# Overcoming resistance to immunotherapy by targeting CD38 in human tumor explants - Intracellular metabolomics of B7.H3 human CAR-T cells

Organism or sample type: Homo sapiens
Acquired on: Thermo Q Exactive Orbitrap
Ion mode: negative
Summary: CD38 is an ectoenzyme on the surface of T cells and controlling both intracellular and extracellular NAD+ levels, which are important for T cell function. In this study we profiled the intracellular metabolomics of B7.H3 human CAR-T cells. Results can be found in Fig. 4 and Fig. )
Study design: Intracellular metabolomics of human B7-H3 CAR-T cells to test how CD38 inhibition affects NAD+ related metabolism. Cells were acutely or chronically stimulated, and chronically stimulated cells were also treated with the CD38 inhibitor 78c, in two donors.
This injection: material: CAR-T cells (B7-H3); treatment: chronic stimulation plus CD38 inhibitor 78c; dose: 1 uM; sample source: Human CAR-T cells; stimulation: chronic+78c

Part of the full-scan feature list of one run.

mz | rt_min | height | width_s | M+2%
204.051 | 2.70 | 7.6e5 | 20 | -
144.056 | 2.70 | 7.5e5 | 5 | -
184.062 | 2.70 | 7.5e5 | 5 | -
146.036 | 2.70 | 7.4e5 | 6 | -
133.041 | 2.70 | 7.4e5 | 5 | -
138.067 | 2.70 | 7.3e5 | 8 | -
111.020 | 2.70 | 7.1e5 | 5 | -
176.046 | 2.70 | 7.0e5 | 5 | -
83.025 | 2.70 | 7.0e5 | 136 | -
91.030 | 2.70 | 6.9e5 | 5 | -
228.089 | 2.70 | 6.7e5 | 6 | -
191.057 | 2.70 | 6.4e5 | 6 | -
213.089 | 2.70 | 6.2e5 | 8 | -
185.082 | 2.70 | 6.1e5 | 5 | -
174.067 | 2.70 | 6.0e5 | 5 | -
178.062 | 2.70 | 6.0e5 | 7 | -
110.036 | 2.70 | 5.9e5 | 5 | -
92.025 | 2.70 | 5.8e5 | 5 | -
150.031 | 2.70 | 5.7e5 | 7 | -
123.020 | 2.70 | 5.7e5 | 5 | -
255.099 | 2.70 | 5.6e5 | 5 | -
158.047 | 2.70 | 5.5e5 | 5 | -
81.046 | 2.70 | 5.5e5 | 7 | -
108.056 | 2.70 | 5.5e5 | 5 | -
120.020 | 2.70 | 5.4e5 | 5 | -
139.051 | 2.70 | 5.3e5 | 5 | -
241.084 | 2.70 | 4.8e5 | 7 | -
113.035 | 2.70 | 4.8e5 | 5 | -
183.067 | 2.70 | 4.7e5 | 9 | -
116.025 | 2.70 | 4.6e5 | 5 | -
226.073 | 2.70 | 4.4e5 | 5 | -
138.031 | 2.70 | 4.4e5 | 5 | -
164.083 | 2.70 | 4.3e5 | 6 | -
196.062 | 2.70 | 4.2e5 | 5 | -
162.031 | 2.70 | 4.2e5 | 6 | -
117.020 | 2.70 | 4.2e5 | 5 | -
97.040 | 2.70 | 4.2e5 | 5 | -
83.014 | 2.70 | 4.2e5 | 11 | -
176.083 | 2.70 | 4.1e5 | 7 | -
200.057 | 2.70 | 4.0e5 | 5 | -
199.062 | 2.70 | 4.0e5 | 5 | -
159.031 | 2.70 | 4.0e5 | 5 | -
199.073 | 2.70 | 4.0e5 | 5 | -
153.030 | 2.70 | 4.0e5 | 5 | -
177.041 | 2.70 | 3.8e5 | 8 | -
135.020 | 2.70 | 3.8e5 | 5 | -
127.051 | 2.70 | 3.8e5 | 7 | -
190.062 | 2.70 | 3.7e5 | 5 | -
223.073 | 2.70 | 3.7e5 | 5 | -
203.057 | 2.70 | 3.7e5 | 6 | -
158.036 | 2.70 | 3.6e5 | 5 | -
90.010 | 2.70 | 3.5e5 | 8 | -
188.093 | 2.70 | 3.5e5 | 5 | -
173.957 | 2.70 | 3.4e5 | 5 | -
155.036 | 2.70 | 3.3e5 | 5 | -
192.077 | 2.70 | 3.1e5 | 5 | -
93.009 | 2.70 | 3.0e5 | 14 | -
96.009 | 2.70 | 2.8e5 | 5 | -
138.019 | 2.70 | 2.8e5 | 34 | -
264.099 | 2.70 | 2.7e5 | 5 | -
169.062 | 2.70 | 2.7e5 | 15 | -
194.939 | 2.70 | 2.6e5 | 6 | -
253.083 | 2.70 | 2.6e5 | 5 | -
112.004 | 2.70 | 2.5e5 | 5 | -
213.078 | 2.70 | 2.4e5 | 8 | -
189.041 | 2.70 | 2.4e5 | 7 | -
266.114 | 2.70 | 2.3e5 | 9 | -
268.094 | 2.70 | 2.3e5 | 5 | -
139.015 | 2.70 | 2.1e5 | 6 | -
242.067 | 2.70 | 2.0e5 | 5 | -
238.083 | 2.70 | 1.9e5 | 10 | -
239.067 | 2.70 | 1.9e5 | 9 | -
94.030 | 2.70 | 1.9e5 | 4 | -
338.099 | 2.72 | 2.1e5 | 51 | -
194.905 | 2.74 | 5.3e5 | 98 | -
154.998 | 2.76 | 8.5e5 | 11 | -
204.124 | 2.76 | 4.3e5 | 16 | -
371.059 | 2.76 | 2.5e5 | 15 | -
301.056 | 2.76 | 2.0e5 | 18 | -
181.991 | 2.76 | 2.0e5 | 12 | -
139.007 | 2.77 | 1.5e6 | 11 | -
259.072 | 2.79 | 3.7e5 | 27 | -
181.062 | 2.81 | 1.4e6 | 30 | -
84.009 | 2.81 | 1.1e6 | 21 | -
217.035 | 2.81 | 4.9e5 | 16 | -
192.066 | 2.81 | 3.2e5 | 26 | -
323.088 | 2.81 | 3.0e5 | 22 | -
295.093 | 2.81 | 2.5e5 | 21 | -
269.077 | 2.81 | 2.3e5 | 22 | -
273.033 | 2.85 | 5.2e5 | 17 | -
121.052 | 2.87 | 1.4e6 | 5 | -
232.924 | 2.87 | 1.3e6 | 5 | -
148.051 | 2.87 | 1.1e6 | 5 | -
163.062 | 2.87 | 1.1e6 | 5 | -
171.067 | 2.87 | 1.1e6 | 5 | -
118.041 | 2.87 | 8.6e5 | 5 | -
157.052 | 2.87 | 8.1e5 | 5 | -
133.052 | 2.87 | 7.9e5 | 5 | -
136.051 | 2.87 | 7.8e5 | 5 | -
175.062 | 2.87 | 7.4e5 | 5 | -
130.041 | 2.87 | 6.8e5 | 5 | -
159.067 | 2.87 | 6.2e5 | 5 | -
189.078 | 2.87 | 5.8e5 | 5 | -
147.067 | 2.87 | 5.3e5 | 5 | -
162.067 | 2.87 | 5.0e5 | 5 | -
150.067 | 2.87 | 4.7e5 | 5 | -
370.869 | 2.87 | 4.7e5 | 8 | -
177.078 | 2.87 | 4.7e5 | 6 | -
202.073 | 2.87 | 4.6e5 | 5 | -
186.078 | 2.87 | 4.4e5 | 5 | -
161.047 | 2.87 | 4.1e5 | 5 | -
187.062 | 2.87 | 4.1e5 | 5 | -
198.078 | 2.87 | 3.9e5 | 5 | -
179.057 | 2.87 | 3.7e5 | 7 | -
166.062 | 2.87 | 3.3e5 | 7 | -
108.020 | 2.87 | 3.3e5 | 5 | -
172.062 | 2.87 | 3.2e5 | 5 | -
200.094 | 2.87 | 3.2e5 | 5 | -
173.082 | 2.87 | 3.2e5 | 5 | -
201.078 | 2.87 | 3.2e5 | 5 | -
228.089 | 2.87 | 3.2e5 | 8 | -
149.047 | 2.87 | 3.1e5 | 6 | -
216.089 | 2.87 | 3.1e5 | 6 | -
164.046 | 2.87 | 2.9e5 | 7 | -
210.078 | 2.87 | 2.9e5 | 5 | -
150.031 | 2.87 | 2.8e5 | 5 | -
225.089 | 2.87 | 2.7e5 | 5 | -
146.072 | 2.87 | 2.7e5 | 6 | -
138.067 | 2.87 | 2.6e5 | 7 | -
152.046 | 2.87 | 2.5e5 | 7 | -
108.056 | 2.87 | 2.4e5 | 6 | -
144.056 | 2.87 | 2.4e5 | 6 | -
241.084 | 2.87 | 2.4e5 | 6 | -
191.093 | 2.87 | 1.8e5 | 12 | -
233.056 | 2.87 | 1.8e5 | 24 | -
138.031 | 2.87 | 1.7e5 | 8 | -
212.094 | 2.87 | 1.7e5 | 15 | -
128.035 | 2.89 | 1.5e6 | 10 | -
105.019 | 2.89 | 7.7e5 | 12 | -
223.036 | 2.89 | 2.7e5 | 19 | -
241.119 | 2.89 | 2.2e5 | 30 | -
102.019 | 2.89 | 1.7e5 | 14 | -
101.061 | 2.91 | 1.3e6 | 20 | -
98.025 | 2.93 | 5.8e5 | 14 | -
155.046 | 2.93 | 2.5e5 | 16 | -
87.009 | 2.95 | 9.6e5 | 9 | -
247.045 | 2.95 | 3.0e5 | 14 | -
136.040 | 2.95 | 2.8e5 | 22 | -
320.895 | 2.95 | 2.0e5 | 83 | -
116.035 | 2.97 | 1.0e6 | 10 | -
153.067 | 2.97 | 9.1e5 | 28 | -
191.046 | 2.97 | 5.2e5 | 29 | -
238.035 | 2.97 | 4.4e5 | 14 | -
72.009 | 2.97 | 2.2e5 | 10 | -
241.035 | 2.97 | 1.9e5 | 21 | -
225.051 | 2.99 | 6.5e5 | 23 | -
172.025 | 2.99 | 3.5e5 | 16 | -
297.025 | 2.99 | 2.5e5 | 15 | -
194.046 | 2.99 | 2.5e5 | 17 | -
223.072 | 3.01 | 4.0e5 | 17 | -
178.051 | 3.01 | 3.0e5 | 19 | -
210.060 | 3.01 | 2.5e5 | 34 | -
209.009 | 3.01 | 2.1e5 | 15 | -
229.035 | 3.01 | 1.6e5 | 29 | -
98.949 | 3.07 | 2.4e5 | 11 | -
364.078 | 3.07 | 2.3e5 | 23 | -
211.024 | 3.07 | 1.9e5 | 16 | -
142.051 | 3.09 | 2.2e5 | 19 | -
195.041 | 3.11 | 1.4e6 | 18 | -
186.040 | 3.11 | 2.9e5 | 20 | -
236.067 | 3.11 | 2.0e5 | 27 | -
139.051 | 3.14 | 6.9e5 | 15 | -
181.025 | 3.16 | 2.5e5 | 15 | -
279.062 | 3.18 | 3.2e5 | 20 | -
176.056 | 3.18 | 3.0e5 | 12 | -
253.046 | 3.20 | 8.9e5 | 27 | -
123.902 | 3.20 | 6.9e5 | 18 | -
161.045 | 3.20 | 5.1e5 | 18 | -
205.035 | 3.20 | 4.8e5 | 26 | -
256.046 | 3.20 | 3.4e5 | 39 | -
105.936 | 3.20 | 2.5e5 | 16 | -
130.931 | 3.20 | 2.4e5 | 21 | -
125.900 | 3.20 | 2.3e5 | 20 | -
251.067 | 3.20 | 1.7e5 | 21 | -
285.025 | 3.22 | 2.7e5 | 13 | -
214.035 | 3.24 | 6.5e5 | 13 | -
165.030 | 3.26 | 6.0e5 | 22 | -
199.024 | 3.26 | 5.0e5 | 28 | -
232.924 | 3.28 | 6.5e5 | 5 | -
154.051 | 3.28 | 2.4e5 | 58 | -
114.936 | 3.28 | 2.1e5 | 23 | -
170.046 | 3.30 | 2.7e5 | 14 | -
197.056 | 3.30 | 2.3e5 | 37 | -
212.056 | 3.32 | 6.2e5 | 19 | -
168.066 | 3.32 | 3.6e5 | 14 | -
180.030 | 3.32 | 2.0e5 | 33 | -
257.030 | 3.36 | 9.6e5 | 15 | -
223.024 | 3.36 | 7.9e5 | 22 | -
226.035 | 3.36 | 4.3e5 | 21 | -
185.056 | 3.36 | 3.5e5 | 19 | -
276.931 | 3.36 | 2.8e5 | 105 | -
260.041 | 3.36 | 2.1e5 | 16 | -
220.936 | 3.36 | 2.0e5 | 144 | -
217.028 | 3.36 | 1.7e5 | 21 | -
207.041 | 3.38 | 2.7e5 | 29 | -
166.998 | 3.40 | 1.3e6 | 15 | 19
170.009 | 3.40 | 2.2e5 | 16 | -
182.046 | 3.42 | 5.4e5 | 51 | -
161.009 | 3.42 | 4.1e5 | 11 | -
119.035 | 3.42 | 2.7e5 | 43 | -
135.030 | 3.44 | 8.8e5 | 13 | -
89.024 | 3.44 | 7.4e5 | 14 | -
117.019 | 3.44 | 7.1e5 | 15 | -
217.035 | 3.44 | 5.3e5 | 16 | -
71.014 | 3.44 | 4.2e5 | 52 | -
298.913 | 3.44 | 3.5e5 | 100 | -
238.072 | 3.44 | 1.8e5 | 19 | -
227.103 | 3.46 | 4.9e5 | 27 | -
355.067 | 3.51 | 2.1e5 | 30 | -
136.051 | 3.53 | 8.6e5 | 7 | -
147.067 | 3.53 | 6.9e5 | 7 | -
150.067 | 3.53 | 5.7e5 | 7 | -
160.051 | 3.53 | 4.6e5 | 7 | -
168.030 | 3.53 | 4.0e5 | 19 | -
139.076 | 3.53 | 3.9e5 | 12 | -
198.078 | 3.53 | 3.8e5 | 7 | -
173.083 | 3.53 | 3.5e5 | 8 | -
166.062 | 3.53 | 3.4e5 | 7 | -
178.062 | 3.53 | 3.3e5 | 7 | -
138.067 | 3.53 | 3.2e5 | 10 | -
108.020 | 3.53 | 3.0e5 | 7 | -
152.046 | 3.53 | 2.4e5 | 10 | -
164.083 | 3.53 | 1.9e5 | 6 | -
194.057 | 3.53 | 1.8e5 | 25 | -
163.062 | 3.57 | 1.4e6 | 7 | -
148.051 | 3.57 | 1.4e6 | 7 | -
122.036 | 3.57 | 1.4e6 | 7 | -
171.067 | 3.57 | 1.3e6 | 7 | -
118.041 | 3.57 | 1.2e6 | 6 | -
154.947 | 3.57 | 1.2e6 | 7 | -
133.052 | 3.57 | 1.2e6 | 6 | -
134.036 | 3.57 | 1.1e6 | 7 | -
157.052 | 3.57 | 1.1e6 | 7 | -
120.056 | 3.57 | 9.6e5 | 7 | -
175.062 | 3.57 | 9.3e5 | 7 | -
130.041 | 3.57 | 9.1e5 | 7 | -
159.067 | 3.57 | 7.3e5 | 7 | -
87.045 | 3.57 | 7.0e5 | 20 | -
189.078 | 3.57 | 6.6e5 | 7 | -
119.025 | 3.57 | 6.4e5 | 7 | -
177.078 | 3.57 | 6.0e5 | 8 | -
186.078 | 3.57 | 5.8e5 | 7 | -
187.062 | 3.57 | 5.4e5 | 7 | -
162.067 | 3.57 | 5.4e5 | 7 | -
202.073 | 3.57 | 5.4e5 | 7 | -
133.040 | 3.57 | 5.0e5 | 7 | -
172.062 | 3.57 | 4.6e5 | 7 | -
216.089 | 3.57 | 4.5e5 | 10 | -
214.073 | 3.57 | 4.2e5 | 7 | -
173.046 | 3.57 | 4.2e5 | 7 | -
164.046 | 3.57 | 4.1e5 | 7 | -
184.062 | 3.57 | 4.1e5 | 14 | -
200.056 | 3.57 | 4.0e5 | 29 | -
149.047 | 3.57 | 4.0e5 | 7 | -
135.067 | 3.57 | 4.0e5 | 14 | -
210.078 | 3.57 | 3.7e5 | 10 | -
144.056 | 3.57 | 3.7e5 | 12 | -
146.036 | 3.57 | 3.6e5 | 7 | -
176.046 | 3.57 | 3.4e5 | 7 | -
185.083 | 3.57 | 3.3e5 | 7 | -
201.078 | 3.57 | 3.2e5 | 7 | -
150.031 | 3.57 | 3.1e5 | 7 | -
190.073 | 3.57 | 3.0e5 | 13 | -
225.089 | 3.57 | 3.0e5 | 9 | -
158.047 | 3.57 | 3.0e5 | 7 | -
228.089 | 3.57 | 2.9e5 | 9 | -
241.084 | 3.57 | 2.7e5 | 7 | -
237.089 | 3.57 | 2.7e5 | 7 | -
255.099 | 3.57 | 2.6e5 | 8 | -
116.025 | 3.57 | 2.6e5 | 6 | -
270.061 | 3.57 | 2.0e5 | 22 | -
189.040 | 3.57 | 2.0e5 | 21 | -
180.078 | 3.57 | 1.9e5 | 7 | -
138.031 | 3.57 | 1.9e5 | 16 | -
176.083 | 3.57 | 1.8e5 | 16 | -
125.072 | 3.57 | 1.6e5 | 24 | -
284.041 | 3.59 | 8.2e5 | 20 | -
203.019 | 3.59 | 3.7e5 | 17 | -
93.046 | 3.65 | 5.6e5 | 21 | -
111.056 | 3.65 | 3.6e5 | 23 | -
313.056 | 3.65 | 2.5e5 | 27 | -
420.992 | 3.65 | 2.4e5 | 27 | -
325.020 | 3.65 | 2.3e5 | 19 | -
213.012 | 3.65 | 1.8e5 | 26 | -
225.051 | 3.67 | 6.8e5 | 28 | -
126.019 | 3.67 | 4.6e5 | 26 | -
211.036 | 3.67 | 1.9e5 | 24 | -
243.050 | 3.69 | 1.2e6 | 23 | -
211.025 | 3.69 | 2.0e5 | 35 | -
299.040 | 3.71 | 3.2e5 | 23 | -
393.023 | 3.73 | 1.7e5 | 17 | -
315.046 | 3.75 | 4.7e5 | 17 | -
310.970 | 3.77 | 1.7e5 | 10 | -
145.052 | 3.79 | 1.4e6 | 8 | -
132.056 | 3.79 | 1.3e6 | 5 | -
73.029 | 3.79 | 1.2e6 | 10 | -
232.924 | 3.79 | 1.1e6 | 5 | -
121.052 | 3.79 | 1.0e6 | 5 | -
115.003 | 3.79 | 9.5e5 | 23 | -
148.051 | 3.79 | 7.9e5 | 8 | -
163.062 | 3.79 | 7.7e5 | 9 | -
194.049 | 3.79 | 7.6e5 | 24 | 8
136.051 | 3.79 | 7.6e5 | 8 | -
87.009 | 3.79 | 6.5e5 | 14 | -
175.062 | 3.79 | 5.5e5 | 8 | -
157.052 | 3.79 | 5.4e5 | 13 | -
171.067 | 3.79 | 5.2e5 | 10 | -
124.004 | 3.79 | 5.1e5 | 16 | -
221.030 | 3.79 | 4.8e5 | 28 | -
133.052 | 3.79 | 4.7e5 | 9 | -
108.020 | 3.79 | 4.6e5 | 5 | -
118.041 | 3.79 | 4.4e5 | 9 | -
150.067 | 3.79 | 4.4e5 | 9 | -
359.042 | 3.79 | 4.2e5 | 9 | -
83.014 | 3.79 | 4.0e5 | 10 | -
162.067 | 3.79 | 3.6e5 | 13 | -
147.067 | 3.79 | 3.6e5 | 9 | -
177.078 | 3.79 | 3.5e5 | 8 | -
204.051 | 3.79 | 3.5e5 | 27 | -
179.057 | 3.79 | 3.2e5 | 9 | -
189.078 | 3.79 | 3.1e5 | 8 | -
149.047 | 3.79 | 3.1e5 | 9 | -
130.041 | 3.79 | 3.1e5 | 14 | -
186.078 | 3.79 | 3.0e5 | 10 | -
292.891 | 3.79 | 3.0e5 | 7 | -
152.046 | 3.79 | 2.9e5 | 12 | -
202.073 | 3.79 | 2.9e5 | 8 | -
251.912 | 3.79 | 2.8e5 | 14 | -
166.062 | 3.79 | 2.7e5 | 9 | -
200.094 | 3.79 | 2.6e5 | 7 | -
267.031 | 3.79 | 2.6e5 | 7 | -
216.088 | 3.79 | 2.5e5 | 14 | -
183.041 | 3.79 | 2.3e5 | 26 | -
253.910 | 3.79 | 2.1e5 | 15 | -
173.083 | 3.79 | 2.0e5 | 8 | -
191.057 | 3.79 | 1.9e5 | 8 | -
155.046 | 3.79 | 1.8e5 | 6 | -
227.067 | 3.80 | 8.9e5 | 35 | -
164.046 | 3.80 | 2.5e5 | 8 | -
205.073 | 3.80 | 1.9e5 | 9 | -
247.045 | 3.82 | 4.4e5 | 27 | -
141.019 | 3.82 | 2.7e5 | 26 | -
257.924 | 3.82 | 1.9e5 | 117 | -
100.985 | 3.84 | 1.1e6 | 351 | -
228.051 | 3.84 | 9.4e5 | 30 | -
153.030 | 3.84 | 4.9e5 | 24 | -
133.991 | 3.84 | 4.3e5 | 16 | -
161.046 | 3.84 | 3.3e5 | 8 | -
336.083 | 3.84 | 2.0e5 | 29 | -
185.009 | 3.94 | 8.2e5 | 20 | -
224.020 | 3.94 | 4.8e5 | 13 | -
213.051 | 3.96 | 3.4e5 | 23 | -
192.033 | 3.98 | 2.6e5 | 30 | -
339.083 | 3.98 | 2.1e5 | 57 | -
258.061 | 4.00 | 4.7e5 | 45 | -
277.056 | 4.00 | 2.8e5 | 22 | -
194.045 | 4.02 | 6.4e5 | 27 | -
241.046 | 4.02 | 6.2e5 | 24 | -
281.077 | 4.02 | 2.5e5 | 34 | -
124.040 | 4.02 | 1.9e5 | 88 | -
309.072 | 4.02 | 1.7e5 | 36 | -
597.168 | 4.04 | 3.2e5 | 21 | -
115.040 | 4.09 | 8.9e5 | 25 | -
120.056 | 4.09 | 6.9e5 | 6 | -
186.078 | 4.09 | 6.0e5 | 5 | -
189.078 | 4.09 | 6.0e5 | 5 | -
177.078 | 4.09 | 5.1e5 | 6 | -
198.078 | 4.09 | 4.7e5 | 6 | -
149.047 | 4.09 | 4.5e5 | 7 | -
214.073 | 4.09 | 4.4e5 | 6 | -
200.094 | 4.09 | 4.3e5 | 7 | -
216.089 | 4.09 | 4.1e5 | 6 | -
144.056 | 4.09 | 3.6e5 | 6 | -
110.036 | 4.09 | 3.4e5 | 7 | -
92.025 | 4.09 | 3.1e5 | 7 | -
191.057 | 4.09 | 2.9e5 | 6 | -
190.073 | 4.09 | 2.9e5 | 8 | -
210.078 | 4.09 | 2.6e5 | 7 | -
112.040 | 4.09 | 2.6e5 | 13 | -
178.062 | 4.09 | 2.5e5 | 6 | -
108.056 | 4.09 | 2.5e5 | 6 | -
213.089 | 4.09 | 2.4e5 | 6 | -
191.093 | 4.09 | 2.4e5 | 7 | -
185.082 | 4.09 | 2.3e5 | 13 | -
241.083 | 4.09 | 2.3e5 | 6 | -
162.078 | 4.09 | 2.2e5 | 8 | -
174.078 | 4.09 | 2.2e5 | 8 | -
212.094 | 4.09 | 2.2e5 | 9 | -
134.072 | 4.09 | 1.8e5 | 6 | -
279.098 | 4.09 | 1.7e5 | 24 | -
